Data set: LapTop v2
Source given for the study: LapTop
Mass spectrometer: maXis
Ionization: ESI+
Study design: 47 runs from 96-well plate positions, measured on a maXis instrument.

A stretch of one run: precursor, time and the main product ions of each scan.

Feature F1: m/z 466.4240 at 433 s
strong (>30%): 131.1030 139.0971 140.1027 152.0083 154.1439 163.0915 165.9482 172.2079 173.1173 175.1431 199.1763 209.1437 217.2207 223.1516 258.2055 318.2503 346.2965 349.2484 352.2315 367.3371 374.1371 387.3057 395.3660 407.3090 407.3835 412.3895 438.3352 463.4098

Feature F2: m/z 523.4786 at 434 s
strong (>30%): 209.1172 211.1310 313.3260 521.4332
medium (5-30%): 77.9858 80.8728 109.1191 113.8663 125.1168 145.1288 158.1029 161.1202 165.1969 170.8834 171.1272 173.1629 181.8846 187.1812 201.2241 211.0969 222.8506 240.3055 267.1658 314.3354 329.8263 483.6667 520.4246 521.9355

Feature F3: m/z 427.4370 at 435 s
strong (>30%): 95.0604 126.0751 126.9967 145.1379 149.1542 153.1194 157.1242 161.1555 162.1491 165.0998 167.1760 174.1564 175.1416 183.1473 189.1923 213.1997 225.1871 230.1619 240.7558 244.2923 252.2255 258.0924 269.2351 274.0991 276.7425 281.1598 393.4316 425.3567

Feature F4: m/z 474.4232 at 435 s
strong (>30%): 471.4437 472.4466
medium (5-30%): 133.1080 140.8671 145.1258 161.1606 162.1415 176.1488 193.1156 225.2169 228.2231 233.0885 248.2211 307.1646 319.1218 349.3214 359.3886 363.2341 407.3438 409.3716 417.3704 419.3289 428.2243 441.4353 459.4262 471.3975 471.5128 472.5357

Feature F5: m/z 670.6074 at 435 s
strong (>30%): 227.1624 401.3011 427.4358 667.5422 667.5791 667.5969 668.5499
medium (5-30%): 113.0783 155.0993 159.1487 177.0839 217.1405 274.2011 346.3411 359.2642 362.3124 375.3061 387.3306 402.3192 415.2902 453.3846 483.3563 509.1041 524.3879 607.5378 611.4850 645.5070 656.5219

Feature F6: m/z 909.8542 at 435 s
strong (>30%): 99.0569 102.9842 123.0986 133.1208 157.1298 169.1565 188.1896 206.9626 250.1894 261.1524 287.0338 326.3253 327.2759 330.1586 330.2056 387.3416 453.3936 508.4496 522.4725 523.4575 524.4361 545.4388 584.4545 603.4763 607.5197 905.7822 906.8214 907.7703

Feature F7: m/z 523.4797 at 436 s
strong (>30%): 211.1324 267.1687 313.3305 521.4426
medium (5-30%): 100.0448 107.1050 109.1215 110.1246 121.1254 123.1053 123.1393 145.1301 172.1393 184.9528 189.2013 193.1303 209.1158 212.1394 239.2784 245.1835 249.2576 265.1530 266.8179 269.0639 314.3388 335.3186 464.4096 483.1904

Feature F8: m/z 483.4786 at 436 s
strong (>30%): 481.4439
medium (5-30%): 113.0804 125.1204 145.0951 153.1149 156.1317 159.1503 171.1345 177.1904 179.1440 181.1137 189.0673 207.1353 225.1346 231.1296 239.2943 248.1882 261.1862 271.1654 325.3335 327.3236 329.2332 369.3328 394.2993 397.4646 440.4038 440.4330 480.4474

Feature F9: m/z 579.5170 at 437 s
strong (>30%): 219.0476 267.1673 323.2113 545.4432 561.4749 577.5156
medium (5-30%): 105.0875 111.0999 135.1261 138.0470 173.1714 179.1148 211.0806 215.1827 255.2077 259.2390 266.1524 269.1846 269.2336 280.2155 307.1513 338.2279 430.8659 432.3879 451.4309 463.3921 466.3959 576.4928

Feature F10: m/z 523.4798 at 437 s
strong (>30%): 211.1324 521.4420
medium (5-30%): 145.1022 147.1416 153.1173 209.1181 210.1241 212.1391 245.1837 257.3041 265.1580 267.1692 313.3383 314.3417 335.3109 423.4023 520.4659 521.5502
weak (<5%): 97.1207 99.0726 139.1308 147.1093 268.1748 279.2210 305.1019 327.3523 355.3990 381.2051

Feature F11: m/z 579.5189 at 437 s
strong (>30%): 113.1227 182.8574 187.1853 211.0979 230.2144 254.1635 263.9476 265.1606 277.6979 291.2478 294.1834 301.2171 312.1412 321.1788 329.2620 362.2737 442.4510 509.4398 523.4362 547.4559 567.4092 577.4855
medium (5-30%): 192.1036 267.2008 308.2536 345.3157 351.8502 480.4578

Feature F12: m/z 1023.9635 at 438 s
strong (>30%): 523.4587
medium (5-30%): 521.4432 524.4619 525.4648
weak (<5%): 211.1323 522.4461

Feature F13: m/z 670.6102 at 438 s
strong (>30%): 89.1184 245.1274 317.2670 339.3622 345.2654 373.2731 397.3025 401.3120 430.3665 473.0287 485.4031 565.7478 620.6622 667.5401 667.5973 667.6899 668.5699 668.6061
medium (5-30%): 181.1672 187.1853 220.8022 255.2553 260.1683 295.1563 455.3773 488.4809 510.4880 542.4284

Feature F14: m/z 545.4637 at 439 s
strong (>30%): 211.1274 215.1009 233.1145 289.1519 339.3556 543.4693
medium (5-30%): 75.0083 97.0777 108.1055 163.1381 164.1378 171.1485 181.2200 187.1382 209.1209 218.1290 230.0381 234.1190 235.1178 250.9353 259.9549 301.2551 301.2838 307.1605 313.3252 343.2318 526.5529 543.9336

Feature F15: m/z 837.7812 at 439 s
strong (>30%): 121.1362 139.1376 147.1065 156.0616 184.1029 185.7940 321.1906 337.1650 351.3028 365.2593 367.2230 397.2707 405.2814 429.3400 467.3581 494.3964 513.4479 523.4474 524.4357 529.4349 558.5188 589.4985 663.9821 689.7979 757.5965 764.3384 834.7084 835.6969

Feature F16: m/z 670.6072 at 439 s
strong (>30%): 138.1214 211.1296 227.1642 261.1928 268.8631 311.3477 325.2770 340.3459 361.3628 397.2842 407.4019 415.3008 417.3073 425.4099 481.4316 523.4423 532.5889 601.5381 651.5494 657.5617 663.1266 666.8804 667.5735 668.2728 668.5369 668.5858 668.6401
medium (5-30%): 55.9115

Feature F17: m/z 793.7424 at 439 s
strong (>30%): 107.1053 121.0465 143.1086 184.1003 199.1728 217.1550 258.2041 261.2293 307.1559 389.2144 391.2728 401.3358 407.3052 411.3530 450.4299 483.3013 487.3680 501.3697 515.4506 521.4175 564.4182 644.8151 660.5226 691.6114 691.6479 729.5198 736.6185 791.6424

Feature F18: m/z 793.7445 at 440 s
strong (>30%): 80.9983 86.0482 165.1145 166.0920 170.1555 173.1726 177.1519 239.2077 263.1725 269.2135 279.1705 291.1479 291.2022 350.2198 399.2831 405.2617 419.2881 463.3854 485.3581 507.3890 700.3487 731.5777 746.6071 755.5201 789.2469 789.6650 790.6583 791.6531

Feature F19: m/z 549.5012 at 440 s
strong (>30%): 97.9871 105.0855 109.1127 123.1372 125.1322 151.1371 159.1417 171.1297 187.0204 191.1768 205.1659 209.1096 211.1300 231.1450 260.1809 261.2308 267.1598 280.1906 289.2509 339.3326 361.3068 373.2807 483.3468 485.3030 503.4481 536.4407 545.4341 547.4369

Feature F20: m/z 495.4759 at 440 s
strong (>30%): 143.9612 146.0492 149.1172 150.9978 158.9786 183.0899 184.1300 191.9695 217.1863 226.1834 239.1643 283.0748 293.2146 313.3058 314.3360 315.1757 315.2745 315.7479 325.3067 327.1384 381.3274 385.3055 397.3384 406.2390 432.0225 476.9937 477.4063 492.4111

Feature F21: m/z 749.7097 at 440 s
strong (>30%): 153.1460 159.1423 173.1648 202.1408 219.8552 239.2169 268.8123 286.1478 289.8600 314.2796 324.1994 337.2867 341.3453 356.1919 364.3218 401.2827 419.2994 437.4124 447.3373 475.3751 477.6671 505.4427 575.4830 576.4709 640.5274 747.6096 747.6164 747.6765

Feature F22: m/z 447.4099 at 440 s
strong (>30%): 95.0625 108.1055 115.0789 123.0631 132.0316 133.1146 145.1216 149.0444 150.0560 164.1475 171.0670 171.1557 189.1175 194.1464 211.1910 221.1545 221.2609 223.1165 227.1624 231.1752 237.1913 268.9884 287.2384 325.0628 326.3333 343.2990 345.2583 360.2907

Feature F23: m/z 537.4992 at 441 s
strong (>30%): 123.0675 125.0743 135.1413 141.0744 149.1245 156.2002 157.1212 159.0990 163.1401 168.0944 177.1572 185.1054 216.8990 222.0455 223.1384 225.1424 259.1939 261.1408 278.1747 337.3050 345.2952 372.0446 395.2483 437.0299 459.0805 494.0775 535.3737 535.4354

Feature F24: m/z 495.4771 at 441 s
strong (>30%): 95.0723 104.9510 109.1148 121.1141 137.1084 151.0871 197.1358 239.1579 255.2693 257.2812 261.1455 271.2023 289.2150 295.1873 313.3166 315.3321 341.3572 358.2824 413.4777 417.9091 444.1931 450.4339 453.4015 475.3920 487.5261 489.7860 492.8887 493.4098

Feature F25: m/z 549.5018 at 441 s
strong (>30%): 211.1251 267.1520 547.4327
medium (5-30%): 97.0779 119.0982 151.1416 159.1336 168.1273 212.1272 215.1208 227.1731 236.1650 249.1401 252.1526 267.1847 282.2136 286.1895 295.2214 322.2020 328.7419 339.3355 341.3609 349.3243 366.2570 486.5012 501.4193 511.4388 526.7520

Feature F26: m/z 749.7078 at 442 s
strong (>30%): 129.0867 149.0998 207.1616 213.1392 223.1212 233.1797 245.2038 271.0811 281.1990 323.1486 376.2494 384.2917 397.2952 421.2859 435.2898 447.3372 449.3775 471.2691 505.4215 567.5427 577.9904 616.5317 653.5248 708.6483 745.6457 746.5927 747.5840 747.5933

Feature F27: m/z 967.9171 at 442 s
strong (>30%): 495.4271 496.4342
medium (5-30%): 104.1195 137.0828 149.0853 193.1828 205.0338 211.0887 217.1773 224.1709 235.1698 339.3395 357.1954 428.3971 451.3945 497.4404 521.4166 549.4527 629.4741 650.5340 653.4977 693.5327 713.4206 963.7930 964.7665 965.1838 965.7294 965.7776

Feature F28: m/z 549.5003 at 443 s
strong (>30%): 100.9849 105.0884 111.9485 121.0911 121.1233 125.1176 151.1408 159.1329 196.1401 199.1202 199.1763 212.1272 229.2311 235.1336 267.1718 273.3393 293.1660 294.1849 334.2542 343.2908 423.7950 475.4050 487.4385 512.4066 546.4491 547.4474 547.4595 547.5374

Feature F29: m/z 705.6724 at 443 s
strong (>30%): 158.9900 169.0744 173.1557 175.9828 192.1695 242.1373 251.1343 267.1773 272.2587 273.2341 279.3191 317.2292 377.2838 379.0304 398.3770 429.3024 434.4267 451.3231 533.3566 546.4630 571.4344 573.4813 626.8021 627.1456 657.8862 692.8073 702.9198 703.5720

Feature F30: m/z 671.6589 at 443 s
strong (>30%): 52.9216 99.0617 107.0689 109.1178 121.1174 171.1302 178.1181 193.1494 223.1451 227.1598 233.1091 267.1901 313.3065 318.2289 335.3130 345.2677 346.2620 361.2153 387.2628 401.2966 419.3071 420.3224 534.4665 642.0234 668.5717 669.5304 669.5673 669.6055

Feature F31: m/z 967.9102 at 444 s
strong (>30%): 137.1642 161.0894 173.1312 175.1482 205.1647 205.2013 216.9650 229.0565 233.2105 247.2181 391.6658 395.4099 437.4317 449.4121 450.4200 455.4336 456.4433 476.4737 537.4648 549.5338 563.3625 565.4933 573.4325 650.6282 922.7894 951.8202 964.8209 965.8224

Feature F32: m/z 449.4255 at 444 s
strong (>30%): 104.0514 105.0946 107.1061 127.8511 141.0151 175.1071 178.1384 184.9925 187.0157 187.1762 201.1734 219.1880 219.2204 238.1807 263.2238 302.8513 315.2579 318.2379 344.7097 363.2961 367.4051 369.9404 387.2351 396.4066 431.3945 446.3835 447.3209 447.3840

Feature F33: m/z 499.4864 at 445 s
strong (>30%): 108.1066 135.1454 153.1213 159.1468 161.0490 169.1664 183.1363 191.2107 194.1782 208.1531 217.1802 225.1189 261.2047 293.2320 300.3303 313.3365 314.3440 323.1737 323.3239 327.3699 331.2891 340.3605 389.3433 389.4728 394.8324 496.4469 496.9493 497.4388

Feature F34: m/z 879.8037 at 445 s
strong (>30%): 119.1062 139.1017 158.9959 171.1379 193.1598 211.1982 227.1703 233.1315 269.2264 287.0402 299.2078 312.3692 331.2746 361.3052 366.2016 395.3107 435.3733 577.4634 757.9688 775.7412 833.7677 834.7997 875.7512 875.7921 876.7287 876.8069 877.7711 877.8231

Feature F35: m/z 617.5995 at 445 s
strong (>30%): 617.6074
weak (<5%): 68.0374 155.1075 176.0338 187.9328 188.1400 196.8416 225.1698 247.1522 259.1912 279.2152 306.2682 317.2433 318.2442 321.3068 363.3040 363.3336 380.3900 442.0676 469.4823 473.4211 498.0900 557.2048 569.2869 603.5130 614.5449 615.5627 615.6502

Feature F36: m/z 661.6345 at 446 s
strong (>30%): 661.6406
medium (5-30%): 171.1370 209.1224 409.2957 658.6252 659.6093
weak (<5%): 98.8619 125.1254 177.1358 179.1131 187.1158 219.1145 281.2359 291.2670 332.2443 333.2455 335.2799 361.3120 378.2946 379.3202 422.4422 449.3940 449.4235 475.4474 490.1111 491.4467 492.4724 548.5263

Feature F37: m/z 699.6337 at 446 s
strong (>30%): 699.6425
medium (5-30%): 363.0029 401.3274 403.3374 696.6357 697.6311
weak (<5%): 109.1244 143.1019 169.1242 198.0009 227.1837 233.1288 255.8595 284.2219 291.2823 305.2528 402.3340 402.3882 409.2828 440.3300 461.4948 491.4196 513.5332 557.4911 643.5889 664.6484 695.6008 697.1122

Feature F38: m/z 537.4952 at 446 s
strong (>30%): 99.9882 107.1069 109.1273 133.0117 149.1037 165.8659 168.0345 199.2007 207.1600 211.1057 226.1705 229.0568 254.8235 259.2136 271.1889 281.2058 281.7196 283.1668 305.2146 307.2570 318.8613 337.1632 355.3907 399.3701 460.6607 476.4019 534.5032 535.4891

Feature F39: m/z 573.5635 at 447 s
strong (>30%): 141.0815 146.1070 147.1497 156.1172 161.1326 165.1355 201.1710 218.1299 228.0589 233.1603 249.1444 257.1842 261.2021 265.1691 311.3199 318.3095 329.7208 333.2364 340.9988 351.3585 413.6963 445.3976 486.3925 528.6567 536.8268 554.3284 561.7978 571.5033

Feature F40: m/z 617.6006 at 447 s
strong (>30%): 317.2381 319.2434 615.5470
medium (5-30%): 129.0415 170.1459 177.1237 193.0745 224.1953 227.1708 248.7867 287.3272 293.6926 317.3133 318.2425 320.2105 335.3045 347.2803 349.2704 363.2770 417.3364 427.4394 435.4360 486.4232 570.7321 576.6431 583.4968 599.7194 615.0634

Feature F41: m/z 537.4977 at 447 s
strong (>30%): 89.0688 97.0611 118.0907 123.1377 164.1098 171.1550 171.9978 184.0663 185.0172 211.1033 219.2209 277.1547 282.3300 307.2630 327.3633 365.6698 385.4067 387.3181 401.3486 423.2642 424.2877 462.8180 469.3178 493.4527 521.5207 534.5045 535.4746
medium (5-30%): 162.1262

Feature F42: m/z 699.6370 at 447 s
strong (>30%): 227.1730 401.3105 402.3060 431.0007 697.6127
medium (5-30%): 109.1219 125.1184 143.9898 155.1340 173.1525 175.1627 241.1335 274.2424 278.2018 302.2605 337.1721 375.2422 387.3008 400.3091 431.3954 445.3557 455.4441 553.4812 633.5743 681.5812 695.6000 696.6257 698.1015

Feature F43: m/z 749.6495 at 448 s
strong (>30%): 109.0829 147.1054 149.1280 157.1315 157.1614 159.1479 167.1476 171.1326 181.1560 193.1215 227.1516 252.2395 266.3243 283.2225 293.2361 311.9974 401.3057 433.3637 483.4612 505.4499 561.5101 562.4811 608.4929 639.4979 722.6353 745.6568 746.5986 747.6545

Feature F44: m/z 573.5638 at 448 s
strong (>30%): 99.0668 142.9611 145.1363 177.0840 184.9305 195.0799 209.1167 217.1230 217.1586 235.1698 249.1548 299.2235 321.2300 338.7266 361.3318 388.2541 419.3942 421.4124 453.4248 458.9448 505.4066 507.4460 509.1023 517.5209 530.7369 571.4667 571.5089 571.6653

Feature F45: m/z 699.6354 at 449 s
strong (>30%): 362.9883 401.3011 696.5848 697.5856
medium (5-30%): 105.0223 120.9809 167.1297 170.1434 171.1276 179.1062 189.1486 223.1685 227.1581 244.7806 267.2029 313.3306 390.3218 402.2995 403.3202 437.4211 475.4097 484.4408 486.4480 629.5272 635.4770 695.6038 697.0353 698.0894

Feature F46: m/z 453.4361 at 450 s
strong (>30%): 92.0344 107.1088 117.0927 119.1059 121.1229 123.1381 145.1279 147.1474 156.1291 187.1991 189.1973 191.1403 193.2328 201.2042 203.2218 213.2070 214.8274 215.9306 220.9446 231.2632 241.2734 253.0370 255.2784 259.8614 387.3129 451.3281 451.3788 451.5140

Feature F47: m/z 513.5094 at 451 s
strong (>30%): 119.1046 133.1222 135.1343 189.1945 191.2099 201.1994 203.2124 204.2137
medium (5-30%): 48.9138 49.0669 95.1001 107.1029 109.1224 121.1208 123.1491 145.1273 147.1406 149.1579 161.1574 177.1726 191.2353 202.1991 217.2343 227.1640 245.1743 327.3316 453.4439 511.4562

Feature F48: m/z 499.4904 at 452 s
strong (>30%): 88.9361 109.1203 111.1069 135.1083 149.1021 158.9932 178.0764 179.1276 184.9210 193.1493 199.1266 234.1899 247.1303 254.7629 261.2355 268.2161 271.1978 273.8864 303.2802 310.8382 364.2808 379.3185 413.3573 433.3557 437.3800 496.4236 497.4440 497.4691

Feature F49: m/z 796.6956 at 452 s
strong (>30%): 90.0327 155.9935 274.1893 295.0019 313.3360 328.2111 377.3266 398.3945 501.3652 503.3531 505.4384 566.7697 661.6432 663.6345 665.5988 732.6929 764.4434 792.6068 793.5585 793.6183 793.6713 794.5720 794.6569
medium (5-30%): 184.0915 305.1914 309.1996 366.2914 588.9927

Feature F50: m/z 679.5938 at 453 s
strong (>30%): 211.1262 227.1636 423.2635 491.4115 492.4095 505.4267 677.5623
medium (5-30%): 121.0820 125.1142 127.1182 173.1604 193.1101 197.1082 209.1576 223.0939 280.2029 297.3371 303.7076 365.1903 385.2914 401.2784 419.2536 420.3069 469.4294 503.1518 506.4390 553.7792 676.5785

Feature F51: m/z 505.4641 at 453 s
strong (>30%): 107.9924 121.1236 125.1128 145.1214 162.1645 181.1158 183.2092 196.1618 214.2083 216.9562 219.1610 223.1611 224.1674 239.1997 249.1531 267.2250 277.1853 277.2250 286.9340 321.2324 370.2842 378.3675 430.3482 442.4323 445.2853 487.2350 487.4092 503.4226
